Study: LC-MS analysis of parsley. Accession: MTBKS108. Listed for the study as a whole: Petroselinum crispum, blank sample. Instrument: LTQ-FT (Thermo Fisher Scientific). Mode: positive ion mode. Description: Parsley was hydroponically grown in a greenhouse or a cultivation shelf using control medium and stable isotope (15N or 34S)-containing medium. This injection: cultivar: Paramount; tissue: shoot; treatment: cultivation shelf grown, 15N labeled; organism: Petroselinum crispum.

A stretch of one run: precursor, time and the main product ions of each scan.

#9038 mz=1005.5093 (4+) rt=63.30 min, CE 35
strong (>30%): 867.5619 917.2802 918.1121 923.2249 1091.5732 1092.3105 1141.9084 1227.9229
medium (5-30%): 781.5382 1142.7415 1199.2008 1228.8273 1249.6210 1384.2609

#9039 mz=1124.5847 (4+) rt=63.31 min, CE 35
strong (>30%): 714.0618 1535.2242 1535.9161
medium (5-30%): 656.8620 657.5795 705.2800 713.1061 1023.4441 1024.1577 1379.5692 1426.8650 1534.3938 1536.5248
weak (<5%): 1592.1654

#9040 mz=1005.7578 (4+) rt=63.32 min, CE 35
strong (>30%): 867.6189 918.0300 923.5494 1091.6667 1092.4843 1141.5287 1142.3188 1228.2322
medium (5-30%): 781.3135 917.2295 1199.7488 1227.5750 1228.8922 1384.3878

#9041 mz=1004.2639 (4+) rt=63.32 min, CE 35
strong (>30%): 730.5466 781.9150 782.5575 809.3987 810.1044 866.2943 916.6232 917.3402 922.3274 1090.5659 1091.2448 1140.4653 1141.3186 1227.1509

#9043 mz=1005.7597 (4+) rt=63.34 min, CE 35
strong (>30%): 781.6119 868.0531 917.6302 918.6193 923.7179 1091.4855 1092.3505 1142.1702 1142.8856 1199.3569 1228.4104
medium (5-30%): 923.0420 1141.5198 1227.5868

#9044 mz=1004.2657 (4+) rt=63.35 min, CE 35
strong (>30%): 780.4218 781.7723 905.1156 917.5266 922.0884 985.3906 989.6534 1177.8927 1226.4824
medium (5-30%): 412.3318 919.1844 1090.6340 1129.2913 1460.5668

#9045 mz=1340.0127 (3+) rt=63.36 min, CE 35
strong (>30%): 1383.6052 1384.3032 1433.6335 1434.5155 1490.7393 1491.6322 1633.7365 1634.6112
medium (5-30%): 1017.6118 1227.8717 1231.5520 1249.5781 1384.9777 1708.0031

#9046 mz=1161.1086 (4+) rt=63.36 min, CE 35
strong (>30%): 973.3289 1348.7351 1349.6727 1385.6344
medium (5-30%): 836.7418 887.6427 936.8326 937.6497 972.4010 1384.6675 1434.7899 1435.6986 1485.4388 1542.6483

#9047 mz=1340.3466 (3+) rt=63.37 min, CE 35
strong (>30%): 1383.6730 1384.3130 1385.0403 1434.6334 1491.1564 1492.0905 1633.7440 1634.7827
medium (5-30%): 1227.6265 1228.4905 1433.6281 1490.2701 1621.5913 1708.5671

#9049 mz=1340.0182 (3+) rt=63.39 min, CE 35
strong (>30%): 1383.6473 1384.4471 1490.6608 1491.6240 1634.3632
medium (5-30%): 1017.4526 1035.4869 1139.3567 1227.6156 1249.6208 1433.6843 1434.5054 1633.2764 1708.0521

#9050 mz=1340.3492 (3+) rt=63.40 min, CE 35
strong (>30%): 1383.6016 1384.4440 1434.1475 1491.1591 1634.2629 1635.1676
medium (5-30%): 1017.3291 1228.4453 1434.8925 1477.6855 1492.0527 1621.2080 1633.4298 1708.0800

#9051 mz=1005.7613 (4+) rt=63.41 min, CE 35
strong (>30%): 781.6772 868.0519 917.3160 918.2296 923.5662 1091.7891 1092.6906 1141.9252 1142.7935 1199.0116 1227.9507 1228.8419
medium (5-30%): 1384.0605 1384.8002
